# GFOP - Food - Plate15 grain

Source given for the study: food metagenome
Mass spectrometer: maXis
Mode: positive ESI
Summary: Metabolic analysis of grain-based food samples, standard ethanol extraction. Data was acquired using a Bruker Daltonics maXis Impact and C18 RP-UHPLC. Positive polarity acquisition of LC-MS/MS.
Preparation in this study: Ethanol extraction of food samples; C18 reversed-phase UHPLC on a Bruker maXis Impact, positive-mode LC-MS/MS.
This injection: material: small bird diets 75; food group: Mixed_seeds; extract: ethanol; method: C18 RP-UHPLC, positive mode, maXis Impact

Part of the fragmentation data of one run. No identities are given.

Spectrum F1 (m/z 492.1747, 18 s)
152.0545 ... 54
151.0599 ... 68
150.0578 ... 999
148.1156 ... 11
148.0591 ... 16
147.1125 ... 109
135.0286 ... 18
134.0340 ... 22
133.0313 ... 371
130.0862 ... 62
105.0551 ... 11
104.0526 ... 210
102.0550 ... 33
84.0816 ... 11

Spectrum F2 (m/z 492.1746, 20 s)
152.0540 ... 47
151.0605 ... 72
150.0579 ... 999
147.1129 ... 13
135.0275 ... 13
134.0350 ... 25
133.0312 ... 368
106.0485 ... 11
105.0558 ... 13
104.0526 ... 224
102.0548 ... 34

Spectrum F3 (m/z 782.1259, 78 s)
623.0251 ... 38
622.0300 ... 254
162.1111 ... 42
161.1065 ... 316
145.0849 ... 84
144.0800 ... 999

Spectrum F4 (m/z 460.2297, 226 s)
426.2248 ... 203
395.2021 ... 31
383.2097 ... 37
368.1842 ... 59
354.1584 ... 50
340.1497 ... 36
312.1209 ... 237
299.1131 ... 84
281.0978 ... 30
257.0964 ... 51
256.0954 ... 223
256.0673 ... 45
226.0839 ... 47
222.0880 ... 149
185.0759 ... 117
184.0728 ... 999
166.0612 ... 37
125.0008 ... 35
104.1073 ... 311

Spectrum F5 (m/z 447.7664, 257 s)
446.2102 ... 276
445.2049 ... 999
333.0774 ... 182
284.1406 ... 45
184.0735 ... 274
177.1103 ... 136
166.0904 ... 66
133.0855 ... 241
124.0790 ... 44
89.0582 ... 130

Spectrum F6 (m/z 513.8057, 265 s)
221.1401 ... 251
177.1107 ... 531
166.0922 ... 293
144.0742 ... 537
133.0865 ... 999
124.0821 ... 391
89.0603 ... 639

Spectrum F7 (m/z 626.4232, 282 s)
626.4236 ... 402
624.0386 ... 267
623.0319 ... 999
622.0264 ... 42
609.3906 ... 29
608.4108 ... 58
582.3918 ... 16
559.0222 ... 38
542.0088 ... 27
541.0119 ... 129
540.0085 ... 19
513.3365 ... 69
495.3299 ... 18
478.9978 ... 29
477.9953 ... 33
476.9904 ... 16
442.3041 ... 20
400.2573 ... 29
399.2591 ... 33
396.9720 ... 16
382.2406 ... 19
381.2508 ... 19
353.9591 ... 15
329.2225 ... 25
311.2103 ... 23
299.2150 ... 15
298.2132 ... 103
286.1754 ... 19
228.1734 ... 26
227.1742 ... 73
216.1359 ... 68
199.1813 ... 28
198.1236 ... 35
185.1253 ... 20
157.1333 ... 15
115.0857 ... 36

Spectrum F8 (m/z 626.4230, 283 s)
626.4202 ... 212
624.0367 ... 283
623.0325 ... 999
622.8992 ... 18
622.0321 ... 38
608.4147 ... 29
559.0167 ... 34
558.0164 ... 18
542.0135 ... 27
541.0075 ... 92
540.0125 ... 41
513.3407 ... 31
495.3318 ... 18
478.9934 ... 41
477.9939 ... 26
476.9960 ... 20
456.9818 ... 17
442.2971 ... 20
416.9725 ... 18
414.9855 ... 16
400.2575 ... 18
399.2578 ... 16
394.9768 ... 18
393.9734 ... 29
331.9588 ... 18
329.2144 ... 22
311.2072 ... 21
299.2114 ... 17
298.2119 ... 73
228.1698 ... 16
227.1754 ... 32
216.1332 ... 37
187.1457 ... 16
185.1277 ... 20
157.1352 ... 15
115.0848 ... 29

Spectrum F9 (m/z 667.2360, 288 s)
667.2411 ... 195
623.0303 ... 156
622.0287 ... 999
540.0131 ... 66
189.0514 ... 44

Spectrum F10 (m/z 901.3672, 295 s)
901.3647 ... 999
899.3472 ... 25
174.0570 ... 28

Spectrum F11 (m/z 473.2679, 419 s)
467.2115 ... 102
449.1980 ... 125
434.2350 ... 146
433.2336 ... 999
415.2209 ... 108
353.2667 ... 46
326.9550 ... 36
314.2742 ... 97
313.2740 ... 459
308.9430 ... 55
228.9803 ... 49
195.0020 ... 136
146.0012 ... 35
120.9644 ... 37

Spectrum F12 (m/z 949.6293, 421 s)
498.3467 ... 44
497.3448 ... 272
496.3419 ... 999
479.3280 ... 14
478.3296 ... 35
184.0738 ... 119
104.1073 ... 57

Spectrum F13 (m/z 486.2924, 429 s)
473.1973 ... 10
315.2814 ... 39
314.2781 ... 191
313.2746 ... 999
257.2488 ... 23
247.0564 ... 23
239.2383 ... 41
173.0217 ... 45
155.0106 ... 111
137.1312 ... 15
109.1003 ... 16
98.9842 ... 72
95.0876 ... 21
85.1031 ... 15

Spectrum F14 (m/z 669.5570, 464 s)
666.4568 ... 21
623.0350 ... 24
622.0317 ... 151
575.5000 ... 14
376.2580 ... 12
375.2497 ... 11
348.2780 ... 20
347.2767 ... 214
347.2144 ... 13
346.2722 ... 999
346.1771 ... 17
185.0791 ... 19
184.0727 ... 623
184.0305 ... 18
86.0977 ... 11

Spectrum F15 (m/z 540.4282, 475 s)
540.4272 ... 299
367.3306 ... 59
366.3302 ... 44
341.3256 ... 256
340.3220 ... 999
300.2926 ... 43
284.2659 ... 94
283.2634 ... 297
123.1181 ... 208
102.0894 ... 97

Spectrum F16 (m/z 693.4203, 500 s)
693.4189 ... 999
690.4315 ... 74
576.5038 ... 52
575.5056 ... 79
521.3112 ... 90
511.2851 ... 52
413.1794 ... 133
184.0708 ... 46

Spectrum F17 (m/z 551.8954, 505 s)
505.3314 ... 461
447.2986 ... 622
389.2520 ... 784
331.2074 ... 544
184.0731 ... 999
175.1373 ... 497

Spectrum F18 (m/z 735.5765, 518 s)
735.5732 ... 49
381.2885 ... 27
380.2871 ... 166
379.2827 ... 876
378.3010 ... 13
376.2805 ... 12
186.0796 ... 14
185.0782 ... 61
184.0733 ... 999
184.0243 ... 11
124.9976 ... 19
86.0962 ... 12

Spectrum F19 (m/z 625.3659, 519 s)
623.0330 ... 259
622.0305 ... 999
558.0193 ... 38
541.0088 ... 22
540.0080 ... 106
528.3928 ... 21
527.3904 ... 57
477.9892 ... 50
475.9958 ... 27
455.9901 ... 21
415.9738 ... 15
413.9768 ... 20
393.9700 ... 19
331.9540 ... 14
261.1277 ... 34

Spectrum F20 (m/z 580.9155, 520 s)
563.3771 ... 644
505.3444 ... 657
503.3282 ... 523
467.3747 ... 858
447.2910 ... 818
397.3643 ... 932
389.2525 ... 999
175.1361 ... 731
173.1169 ... 691
166.0522 ... 798

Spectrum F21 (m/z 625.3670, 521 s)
623.0349 ... 249
622.0312 ... 999
558.0178 ... 38
541.0116 ... 15
540.0070 ... 111
528.3932 ... 12
527.3885 ... 27
477.9886 ... 45
475.9958 ... 27
455.9912 ... 20
415.9715 ... 13
413.9766 ... 15
393.9724 ... 24
331.9528 ... 13
261.1291 ... 17

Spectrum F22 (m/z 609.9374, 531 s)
505.3408 ... 462
447.2957 ... 856
389.2487 ... 999
283.2656 ... 578
186.1251 ... 504
175.1300 ... 708
117.0913 ... 883

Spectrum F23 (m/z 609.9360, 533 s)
563.3803 ... 748
505.3311 ... 794
447.3008 ... 936
389.2526 ... 999
283.2638 ... 622
186.1237 ... 451
175.1327 ... 868
157.1239 ... 645
157.0994 ... 582
117.0932 ... 685
115.0722 ... 480
108.0847 ... 519
87.0445 ... 622

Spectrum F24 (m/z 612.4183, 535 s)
612.4133 ... 999
447.2924 ... 104
389.2614 ... 48
313.1998 ... 43

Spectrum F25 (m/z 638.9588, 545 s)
621.4213 ... 335
563.3781 ... 812
506.3435 ... 231
505.3352 ... 827
448.3012 ... 252
447.2925 ... 803
389.2489 ... 993
371.2347 ... 326
331.2066 ... 258
233.1714 ... 308
186.1243 ... 249
175.1333 ... 566
117.0919 ... 999
99.0758 ... 234

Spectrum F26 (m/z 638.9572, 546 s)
622.4243 ... 276
564.3802 ... 304
563.3759 ... 656
561.3658 ... 234
506.3402 ... 363
505.3364 ... 555
487.3375 ... 251
448.2943 ... 290
447.2968 ... 739
390.2578 ... 234
389.2511 ... 999
331.2118 ... 324
313.1973 ... 421
303.1388 ... 254
233.1669 ... 304
186.1249 ... 271
175.1360 ... 469
157.1056 ... 340
117.0917 ... 477
108.0846 ... 268

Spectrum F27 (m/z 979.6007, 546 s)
979.6002 ... 999
808.5860 ... 10
783.5827 ... 15
782.5704 ... 19
699.3554 ... 22
683.3693 ... 20
617.5092 ... 10
616.5070 ... 30
615.5007 ... 12
597.4915 ... 10
576.5148 ... 9
575.5024 ... 21
338.2754 ... 11
337.2695 ... 22
336.2576 ... 13
335.2600 ... 13
308.2946 ... 12
306.2790 ... 20
261.2282 ... 9
184.0722 ... 15

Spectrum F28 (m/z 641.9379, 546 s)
641.9363 ... 999
621.4306 ... 49
563.3810 ... 77
505.3386 ... 83
447.2967 ... 101
389.2548 ... 73
331.2133 ... 33
313.2017 ... 28
303.1433 ... 50
233.1752 ... 30
186.1246 ... 59
175.1354 ... 45
157.1038 ... 44
117.0931 ... 49

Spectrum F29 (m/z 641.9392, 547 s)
641.9369 ... 999
640.4120 ... 42
621.4198 ... 28
563.3817 ... 48
505.3330 ... 31
447.2868 ... 68
389.2488 ... 58
313.1958 ... 29
303.1436 ... 116
175.1324 ... 51
117.0914 ... 61

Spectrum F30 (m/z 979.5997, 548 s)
979.6006 ... 999
977.5905 ... 27
809.5962 ... 20
808.5864 ... 33
782.5630 ... 25
699.3579 ... 26
617.5015 ... 15
616.5026 ... 26
615.4992 ... 14
575.5008 ... 31
337.2762 ... 24
335.2583 ... 17
306.2799 ... 56
282.2767 ... 17
262.2210 ... 17
261.2213 ... 14
184.0720 ... 24

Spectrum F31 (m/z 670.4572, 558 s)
670.4583 ... 999
667.4556 ... 15
622.4263 ... 10
622.0332 ... 18
621.4182 ... 37
576.5237 ... 9
575.5057 ... 38
564.3970 ... 11
563.3824 ... 45
561.3593 ... 12
506.3391 ... 21
505.3387 ... 67
503.3193 ... 14
448.2953 ... 16
447.2981 ... 75
445.2823 ... 10
389.2544 ... 50
371.2274 ... 11
331.2096 ... 21
313.1994 ... 21
233.1730 ... 14
215.1460 ... 18
186.1249 ... 24
175.1319 ... 39
157.1034 ... 14
117.0917 ... 41

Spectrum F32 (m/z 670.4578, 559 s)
670.4575 ... 999
667.4624 ... 12
622.0363 ... 20
621.4222 ... 38
576.5046 ... 11
575.5039 ... 25
564.3893 ... 9
563.3795 ... 24
506.3450 ... 9
505.3343 ... 28
448.2998 ... 16
447.2965 ... 62
429.2874 ... 11
390.2585 ... 9
389.2516 ... 67
372.2610 ... 9
371.2447 ... 10
331.2075 ... 28
314.2012 ... 10
313.2041 ... 13
233.1793 ... 10
186.1249 ... 19
175.1333 ... 20
170.1176 ... 15
157.1049 ... 20
117.0934 ... 16

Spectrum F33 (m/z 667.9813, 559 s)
623.4301 ... 192
622.4238 ... 208
622.0312 ... 410
621.4219 ... 488
575.5062 ... 219
564.3804 ... 182
563.3751 ... 602
561.3534 ... 185
506.3475 ... 258
505.3337 ... 748
503.3235 ... 194
448.3072 ... 317
447.2945 ... 999
445.2701 ... 173
390.2513 ... 308
389.2539 ... 659
337.2718 ... 192
331.2068 ... 333
233.1792 ... 299
189.1069 ... 176
186.1235 ... 329
175.1341 ... 778
157.1089 ... 246
117.0910 ... 686
115.0764 ... 278
108.0857 ... 178
99.0794 ... 303
81.0306 ... 196

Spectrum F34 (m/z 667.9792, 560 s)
665.4885 ... 247
665.4413 ... 288
622.0309 ... 609
621.4092 ... 277
563.3807 ... 472
505.3336 ... 999
448.2961 ... 288
447.2927 ... 779
389.2492 ... 749
371.2418 ... 285
337.2722 ... 230
331.2157 ... 340
317.2144 ... 220
313.2006 ... 329
233.1716 ... 220
186.1267 ... 390
175.1326 ... 623
157.1216 ... 327
117.0918 ... 486
99.0783 ... 217

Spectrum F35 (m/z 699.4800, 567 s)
699.4770 ... 999
679.4589 ... 35
622.4323 ... 21
621.4174 ... 40
603.5363 ... 39
602.5233 ... 33
601.5154 ... 53
600.5050 ... 23
599.5006 ... 36
564.3826 ... 27
563.3771 ... 50
506.3265 ... 22
505.3381 ... 73
448.2962 ... 18
447.2961 ... 74
389.2522 ... 50
371.2440 ... 18
339.2945 ... 17
331.2157 ... 21
313.1991 ... 16
312.2980 ... 18
311.2963 ... 102
215.1421 ... 20
186.1241 ... 27
184.0709 ... 20
177.1190 ... 21
175.1304 ... 17
157.1023 ... 26
133.0836 ... 18
117.0910 ... 55

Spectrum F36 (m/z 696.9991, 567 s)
680.4604 ... 279
679.4630 ... 422
622.4270 ... 363
621.4244 ... 539
603.5244 ... 227
602.5353 ... 195
601.5278 ... 447
599.5121 ... 281
597.4866 ... 357
575.5058 ... 178
564.3908 ... 279
563.3799 ... 777
545.3677 ... 275
506.3370 ... 229
505.3339 ... 841
503.3138 ... 294
448.2883 ... 235
447.2915 ... 999
429.2783 ... 229
389.2552 ... 590
331.2090 ... 376
313.2043 ... 231
311.2906 ... 883
265.2611 ... 201
233.1760 ... 541
186.1245 ... 489
184.0722 ... 197
176.1375 ... 162
175.1332 ... 909
157.1243 ... 290
157.1041 ... 344
117.0923 ... 835
108.0872 ... 357

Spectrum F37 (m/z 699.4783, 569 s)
699.4775 ... 999
679.4621 ... 43
622.4255 ... 20
621.4159 ... 32
619.4169 ... 8
603.5347 ... 8
602.5272 ... 13
601.5175 ... 14
599.5032 ... 12
564.3825 ... 21
563.3788 ... 62
561.3615 ... 9
545.3753 ... 8
506.3414 ... 18
505.3354 ... 67
504.3286 ... 7
503.3201 ... 12
487.3327 ... 7
448.3013 ... 19
447.2958 ... 58
429.2866 ... 7
390.2542 ... 14
389.2523 ... 41
331.2112 ... 17
313.1944 ... 17
311.2946 ... 10
291.2188 ... 7
244.1643 ... 10
233.1749 ... 18
186.1249 ... 24
176.1366 ... 7
175.1338 ... 28
157.1077 ... 16
151.1517 ... 7
117.0909 ... 45
115.0790 ... 7

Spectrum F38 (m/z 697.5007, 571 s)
695.4600 ... 286
694.4606 ... 639
680.4728 ... 167
679.4654 ... 352
622.4305 ... 175
621.4180 ... 538
601.5160 ... 390
599.5045 ... 308
597.4811 ... 143
564.3765 ... 218
563.3763 ... 575
506.3386 ... 366
505.3343 ... 948
448.3005 ... 281
447.2937 ... 934
429.2914 ... 139
389.2515 ... 800
387.2369 ... 125
371.2394 ... 272
339.2923 ... 198
331.2096 ... 603
313.1984 ... 390
244.1684 ... 199
233.1748 ... 256
186.1264 ... 526
175.1336 ... 999
157.1196 ... 223
157.1027 ... 194
121.1000 ... 181
118.0944 ... 186
117.0914 ... 817
115.0767 ... 189
108.0829 ... 153
99.0792 ... 194
87.0457 ... 127
81.0303 ... 131

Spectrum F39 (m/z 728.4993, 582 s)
728.4985 ... 999
680.4703 ... 13
679.4603 ... 33
677.4518 ... 6
622.4207 ... 19
621.4196 ... 43
589.4833 ... 10
564.3789 ... 20
563.3777 ... 59
561.3589 ... 8
545.3577 ... 6
506.3416 ... 13
505.3332 ... 61
503.3197 ... 10
448.2964 ... 15
447.2917 ... 83
445.2767 ... 6
429.2840 ... 8
390.2552 ... 13
389.2519 ... 60
371.2429 ... 12
331.2108 ... 19
313.1973 ... 17
255.1570 ... 7
233.1753 ... 16
215.1402 ... 11
206.1414 ... 5
186.1244 ... 24
184.0737 ... 22
176.1355 ... 6
175.1325 ... 32
157.1209 ... 14
157.1047 ... 19
117.0903 ... 46
115.0768 ... 8
99.0826 ... 8

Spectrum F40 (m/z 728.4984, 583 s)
728.4983 ... 999
680.4667 ... 10
679.4608 ... 39
677.4456 ... 6
622.4231 ... 18
621.4235 ... 47
619.4001 ... 6
603.4061 ... 5
589.4860 ... 13
564.3783 ... 22
563.3769 ... 47
561.3605 ... 9
545.3714 ... 7
506.3365 ... 13
505.3357 ... 71
503.3203 ... 8
448.2980 ... 21
447.2935 ... 61
445.2814 ... 7
390.2570 ... 9
389.2527 ... 60
371.2401 ... 6
331.2099 ... 25
313.1966 ... 26
277.2183 ... 6
273.1884 ... 7
233.1756 ... 18
215.1444 ... 15
186.1232 ... 29
184.0726 ... 18
176.1366 ... 6
175.1320 ... 29
157.1017 ... 26
117.0904 ... 22
99.0799 ... 10
